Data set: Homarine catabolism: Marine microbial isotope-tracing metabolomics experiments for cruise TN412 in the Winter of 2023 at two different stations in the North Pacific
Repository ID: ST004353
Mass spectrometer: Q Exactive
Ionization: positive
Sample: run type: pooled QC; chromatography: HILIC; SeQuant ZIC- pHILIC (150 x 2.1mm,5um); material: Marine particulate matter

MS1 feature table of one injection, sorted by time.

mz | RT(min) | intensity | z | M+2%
110.097 | 6.26 | 8.7e4 | - | -
102.059 | 6.26 | 4.5e4 | - | -
223.097 | 6.26 | 4.5e4 | - | -
109.102 | 6.26 | 4.2e4 | - | -
100.080 | 6.28 | 1.0e5 | - | -
112.421 | 6.28 | 3.7e4 | - | -
100.086 | 6.28 | 3.7e4 | - | -
157.097 | 6.28 | 3.3e4 | - | -
84.048 | 6.29 | 6.3e4 | - | -
213.094 | 6.29 | 4.7e4 | - | -
151.097 | 6.29 | 4.4e4 | - | -
228.232 | 6.29 | 4.0e4 | - | -
131.118 | 6.29 | 3.8e4 | - | -
415.212 | 6.29 | 2.9e4 | - | -
96.081 | 6.31 | 1.1e5 | - | -
400.245 | 6.31 | 1.1e5 | - | -
203.126 | 6.31 | 7.7e4 | - | -
140.056 | 6.31 | 4.8e4 | - | -
215.088 | 6.31 | 4.0e4 | - | -
125.091 | 6.31 | 3.4e4 | - | -
160.902 | 6.32 | 1.4e5 | - | -
277.095 | 6.32 | 7.8e4 | - | -
147.081 | 6.32 | 6.0e4 | - | -
211.978 | 6.32 | 5.1e4 | - | -
163.076 | 6.32 | 4.8e4 | - | -
91.042 | 6.32 | 3.8e4 | - | -
227.184 | 6.32 | 3.2e4 | - | -
193.134 | 6.34 | 1.1e5 | - | -
383.218 | 6.34 | 9.3e4 | - | -
101.072 | 6.34 | 4.3e4 | - | -
94.066 | 6.35 | 1.2e5 | - | -
139.052 | 6.35 | 1.2e5 | - | -
141.059 | 6.35 | 9.9e4 | - | -
94.930 | 6.35 | 5.9e4 | - | -
142.069 | 6.37 | 6.1e4 | - | -
153.139 | 6.37 | 4.4e4 | - | -
143.072 | 6.39 | 1.8e5 | - | -
165.114 | 6.39 | 6.3e4 | - | -
315.301 | 6.39 | 6.1e4 | - | -
112.421 | 6.39 | 4.7e4 | - | -
125.075 | 6.39 | 4.6e4 | - | -
145.619 | 6.39 | 4.2e4 | - | -
130.159 | 6.40 | 2.0e5 | - | -
228.196 | 6.40 | 1.1e5 | - | -
146.535 | 6.40 | 4.4e4 | - | -
148.080 | 6.42 | 1.9e5 | - | -
240.143 | 6.42 | 1.6e5 | - | -
73.066 | 6.42 | 4.5e4 | - | -
189.073 | 6.42 | 3.7e4 | - | -
147.077 | 6.43 | 7.1e4 | - | -
97.089 | 6.43 | 5.9e4 | - | -
196.108 | 6.43 | 5.3e4 | - | -
198.186 | 6.43 | 4.2e4 | - | -
88.051 | 6.43 | 3.4e4 | - | -
168.088 | 6.45 | 1.0e5 | - | -
256.166 | 6.45 | 7.5e4 | - | -
112.087 | 6.46 | 9.6e4 | - | -
106.066 | 6.46 | 5.5e4 | - | -
366.373 | 6.46 | 4.0e4 | - | -
140.059 | 6.46 | 3.8e4 | - | -
310.311 | 6.46 | 3.8e4 | - | -
123.843 | 6.46 | 3.1e4 | - | -
159.030 | 6.46 | 2.9e4 | - | -
126.067 | 6.48 | 7.2e4 | - | -
340.348 | 6.48 | 4.2e4 | - | -
176.876 | 6.48 | 3.7e4 | - | -
135.102 | 6.48 | 3.6e4 | - | -
332.162 | 6.48 | 3.2e4 | - | -
421.174 | 6.49 | 4.6e4 | - | -
89.072 | 6.51 | 5.8e4 | - | -
492.324 | 6.51 | 4.8e4 | - | -
151.097 | 6.51 | 3.9e4 | - | -
112.200 | 6.51 | 3.5e4 | - | -
220.133 | 6.52 | 8.9e4 | - | -
124.041 | 6.52 | 2.6e4 | - | -
78.956 | 6.54 | 9.1e4 | - | -
125.071 | 6.55 | 1.2e5 | - | -
100.113 | 6.55 | 1.0e5 | - | -
150.027 | 6.55 | 3.0e4 | - | -
506.040 | 6.55 | 2.6e4 | - | -
424.264 | 6.55 | 2.6e4 | - | -
96.045 | 6.57 | 3.2e4 | - | -
355.369 | 6.57 | 3.0e4 | - | -
217.089 | 6.57 | 2.9e4 | - | -
311.021 | 6.58 | 7.4e4 | - | -
62.037 | 6.58 | 3.2e4 | - | -
199.181 | 6.58 | 2.9e4 | - | -
158.118 | 6.60 | 5.8e4 | - | -
398.375 | 6.60 | 4.3e4 | - | -
285.201 | 6.60 | 3.1e4 | - | -
365.207 | 6.61 | 4.1e4 | - | -
278.203 | 6.61 | 2.5e4 | - | -
113.110 | 6.63 | 1.7e5 | - | -
262.144 | 6.63 | 2.4e4 | - | -
142.086 | 6.64 | 8.8e4 | - | -
85.077 | 6.64 | 2.4e4 | - | -
248.170 | 6.66 | 8.5e4 | - | -
257.152 | 6.66 | 3.5e4 | - | -
128.071 | 6.66 | 2.9e4 | - | -
64.017 | 6.66 | 2.6e4 | - | -
